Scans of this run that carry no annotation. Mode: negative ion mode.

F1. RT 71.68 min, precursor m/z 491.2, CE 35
m/z, Rel. Int.
473.3, 0.57
455.2, 0.40
454.4, 0.69
447.3, 0.39
445.4, 1.00
444.5, 0.32
413.4, 0.38
362.3, 0.29
361.2, 0.48
293.2, 0.98
249.1, 0.63
247.1, 0.32
231.0, 0.69
179.0, 0.45

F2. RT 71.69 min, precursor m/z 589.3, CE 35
m/z, Rel. Int.
570.8, 0.03
481.2, 0.03
460.1, 0.19
373.3, 1.00
249.0, 0.06
215.1, 0.07

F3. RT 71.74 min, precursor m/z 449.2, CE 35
m/z, Rel. Int.
417.3, 0.49
405.4, 0.41
387.3, 0.04
373.4, 0.06
251.3, 0.05
241.0, 1.00
240.0, 0.11
226.1, 0.14
225.0, 0.09
182.1, 0.03

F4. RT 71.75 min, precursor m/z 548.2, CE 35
m/z, Rel. Int.
530.2, 0.28
526.3, 0.06
514.2, 0.10
504.3, 0.24
502.4, 0.17
496.1, 0.10
485.3, 0.08
470.5, 0.11
452.3, 0.09
340.1, 0.09
306.2, 1.00
288.2, 0.19
254.1, 0.25
179.0, 0.09

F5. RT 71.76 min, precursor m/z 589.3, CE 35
m/z, Rel. Int.
571.3, 0.04
499.0, 0.02
481.2, 0.05
460.1, 0.16
373.4, 1.00
249.1, 0.05
215.1, 0.06

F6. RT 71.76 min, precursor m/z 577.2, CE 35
m/z, Rel. Int.
559.4, 0.02
533.4, 0.24
517.3, 1.00
485.4, 0.03
473.3, 0.13
390.4, 0.05

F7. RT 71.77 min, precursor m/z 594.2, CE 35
m/z, Rel. Int.
576.4, 0.11
575.5, 0.05
565.0, 0.03
562.3, 0.04
558.3, 0.02
550.2, 1.00
542.5, 0.04
541.6, 0.05
518.2, 0.44
516.4, 0.19
498.5, 0.06
484.4, 0.09
350.9, 0.03
299.1, 0.02

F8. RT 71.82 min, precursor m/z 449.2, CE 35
m/z, Rel. Int.
417.2, 0.60
405.3, 0.39
373.3, 0.05
251.3, 0.03
241.1, 1.00
240.2, 0.10
226.1, 0.16
225.0, 0.09

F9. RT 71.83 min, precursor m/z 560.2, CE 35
m/z, Rel. Int.
542.3, 0.96
526.4, 0.94
516.3, 0.62
514.3, 0.26
482.4, 0.26
431.4, 0.21
397.3, 0.90
394.1, 0.25
362.3, 0.37
352.1, 0.42
328.3, 0.27
305.1, 0.23
272.1, 0.23
254.2, 1.00

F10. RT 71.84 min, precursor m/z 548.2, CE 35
m/z, Rel. Int.
530.5, 0.38
529.6, 0.25
514.2, 0.38
504.3, 0.48
496.4, 0.28
472.5, 0.21
430.1, 0.23
340.2, 0.13
306.1, 1.00
288.2, 0.78
272.1, 0.21
270.1, 0.17
254.2, 0.43
218.0, 0.14

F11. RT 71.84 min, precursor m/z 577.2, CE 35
m/z, Rel. Int.
533.3, 0.20
517.3, 1.00
516.6, 0.13
503.4, 0.05
473.3, 0.17
432.3, 0.02
429.4, 0.02
390.3, 0.04

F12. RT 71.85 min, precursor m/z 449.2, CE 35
m/z, Rel. Int.
418.4, 0.68
417.5, 0.14
406.4, 0.36
405.4, 0.15
388.4, 0.09
374.4, 0.09
373.6, 0.06
242.1, 0.65
241.1, 1.00
240.0, 0.08
227.2, 0.11
226.3, 0.13
225.1, 0.13
207.2, 0.07

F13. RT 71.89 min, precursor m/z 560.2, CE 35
m/z, Rel. Int.
542.4, 0.55
526.2, 0.56
524.3, 0.21
516.4, 0.39
514.1, 0.15
482.5, 0.38
431.3, 0.14
397.2, 0.63
394.4, 0.42
318.2, 0.15
272.2, 0.36
254.2, 1.00
236.1, 0.14
218.3, 0.14

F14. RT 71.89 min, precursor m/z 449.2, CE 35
m/z, Rel. Int.
417.3, 0.61
405.4, 0.28
387.3, 0.04
373.5, 0.04
251.3, 0.03
241.1, 1.00
240.0, 0.07
226.1, 0.12
225.1, 0.05
182.0, 0.03

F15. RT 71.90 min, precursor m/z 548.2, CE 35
m/z, Rel. Int.
530.1, 0.20
514.3, 0.33
512.1, 0.30
504.4, 0.63
502.1, 0.17
496.2, 0.11
486.3, 0.15
452.3, 0.23
370.3, 0.11
368.2, 0.14
326.1, 0.11
306.1, 1.00
288.2, 0.48
254.1, 0.22

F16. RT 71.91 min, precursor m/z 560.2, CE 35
m/z, Rel. Int.
543.3, 0.59
527.4, 1.00
515.2, 0.47
486.2, 0.30
483.2, 0.24
461.6, 0.30
442.0, 0.30
398.3, 0.84
329.3, 0.25
306.3, 0.29
272.1, 0.29
255.1, 0.85
254.2, 0.41
193.0, 0.24

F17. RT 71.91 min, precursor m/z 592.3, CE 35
m/z, Rel. Int.
574.4, 0.07
548.2, 0.18
546.2, 0.12
540.3, 0.13
536.0, 0.06
486.4, 0.10
482.3, 0.07
384.2, 0.11
350.3, 1.00
332.2, 0.45
298.2, 0.16
267.0, 0.06
255.6, 0.10
254.4, 0.10

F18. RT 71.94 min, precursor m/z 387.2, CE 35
m/z, Rel. Int.
369.3, 0.06
343.4, 0.64
341.2, 0.15
326.4, 0.06
300.4, 0.15
260.3, 0.10
258.2, 1.00
257.3, 0.10
241.2, 0.06
231.1, 0.06
221.1, 0.04
215.2, 0.04
192.1, 0.05
189.1, 0.22

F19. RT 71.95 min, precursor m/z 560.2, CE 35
m/z, Rel. Int.
542.3, 0.34
526.3, 0.51
516.2, 0.22
514.4, 0.16
508.5, 0.26
482.3, 0.20
397.4, 0.58
394.1, 0.20
328.4, 0.22
305.2, 0.19
289.4, 0.11
272.1, 0.22
254.2, 1.00
179.0, 0.19

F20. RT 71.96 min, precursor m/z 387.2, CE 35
m/z, Rel. Int.
344.4, 0.56
343.3, 0.52
327.3, 0.07
326.4, 0.08
301.3, 0.14
300.3, 0.11
261.3, 0.08
260.3, 0.08
259.2, 0.71
258.2, 1.00
241.3, 0.07
222.2, 0.06
190.2, 0.13
189.1, 0.17

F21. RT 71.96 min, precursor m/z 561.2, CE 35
m/z, Rel. Int.
543.4, 0.68
529.4, 0.29
527.5, 0.59
526.1, 0.38
517.3, 0.57
516.5, 0.24
483.4, 0.40
452.6, 0.22
398.3, 0.58
367.2, 0.22
305.3, 0.37
273.1, 0.37
255.1, 0.44
254.1, 1.00

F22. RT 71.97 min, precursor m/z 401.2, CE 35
m/z, Rel. Int.
383.2, 0.02
357.3, 1.00
339.2, 0.03
314.3, 0.03
274.3, 0.03
272.3, 0.03
229.0, 0.02
203.2, 0.05
165.1, 0.04

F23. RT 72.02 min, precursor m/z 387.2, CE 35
m/z, Rel. Int.
369.3, 0.06
343.3, 0.68
341.2, 0.11
326.4, 0.05
300.4, 0.14
272.3, 0.06
260.3, 0.12
258.2, 1.00
257.5, 0.11
241.2, 0.06
231.2, 0.05
215.1, 0.05
192.1, 0.04
189.2, 0.22

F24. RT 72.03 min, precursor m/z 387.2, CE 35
m/z, Rel. Int.
370.4, 0.15
344.3, 0.61
343.3, 0.57
326.4, 0.07
301.3, 0.11
300.3, 0.14
261.3, 0.07
260.2, 0.12
259.2, 0.72
258.2, 1.00
241.3, 0.08
222.1, 0.23
190.3, 0.13
189.1, 0.21

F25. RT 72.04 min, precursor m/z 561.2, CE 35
m/z, Rel. Int.
543.3, 0.50
527.5, 1.00
517.4, 0.46
515.4, 0.23
509.2, 0.21
498.0, 0.17
432.3, 0.18
431.2, 0.28
357.4, 0.20
353.0, 0.21
306.1, 0.21
272.1, 0.20
255.1, 0.32
253.9, 0.72

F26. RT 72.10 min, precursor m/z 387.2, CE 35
m/z, Rel. Int.
369.2, 0.07
343.3, 0.51
341.2, 0.16
326.3, 0.06
300.3, 0.11
272.3, 0.05
260.3, 0.12
258.2, 1.00
241.3, 0.06
231.2, 0.06
215.2, 0.04
192.0, 0.03
189.1, 0.16
167.1, 0.03

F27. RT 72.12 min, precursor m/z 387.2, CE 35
m/z, Rel. Int.
370.3, 0.20
344.3, 0.53
343.3, 0.58
326.3, 0.09
301.4, 0.07
300.3, 0.36
261.3, 0.08
260.2, 0.11
259.2, 0.49
258.2, 1.00
241.3, 0.07
222.1, 0.83
190.3, 0.07
189.2, 0.24

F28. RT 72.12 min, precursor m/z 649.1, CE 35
m/z, Rel. Int.
634.0, 0.07
631.1, 0.06
605.3, 1.00
604.4, 0.11
603.3, 0.17
589.3, 0.04
583.9, 0.07
579.4, 0.04
575.6, 0.06
538.3, 0.06
503.3, 0.06
447.2, 0.06
401.5, 0.11
252.2, 0.04

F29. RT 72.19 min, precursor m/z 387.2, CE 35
m/z, Rel. Int.
371.3, 0.06
370.3, 0.21
344.4, 0.40
343.4, 0.41
326.4, 0.05
300.3, 0.36
272.3, 0.04
260.3, 0.07
259.3, 0.23
258.2, 0.65
222.1, 1.00
204.1, 0.05
189.1, 0.17
178.1, 0.05

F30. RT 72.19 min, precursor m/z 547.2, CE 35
m/z, Rel. Int.
529.4, 0.06
528.8, 0.15
500.6, 0.09
371.1, 0.08
369.2, 1.00
353.3, 0.12
341.3, 0.09
339.4, 0.05
325.2, 0.70
295.3, 0.05
294.2, 0.12
270.1, 0.27
193.0, 0.06
192.0, 0.16

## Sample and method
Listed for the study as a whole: Petroselinum crispum, blank sample
Instrument: LTQ-FT (Thermo Fisher Scientific)
Sample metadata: tissue: root; treatment: cultivation shelf grown; cultivar: Paramount
Study: LC-MS analysis of parsley
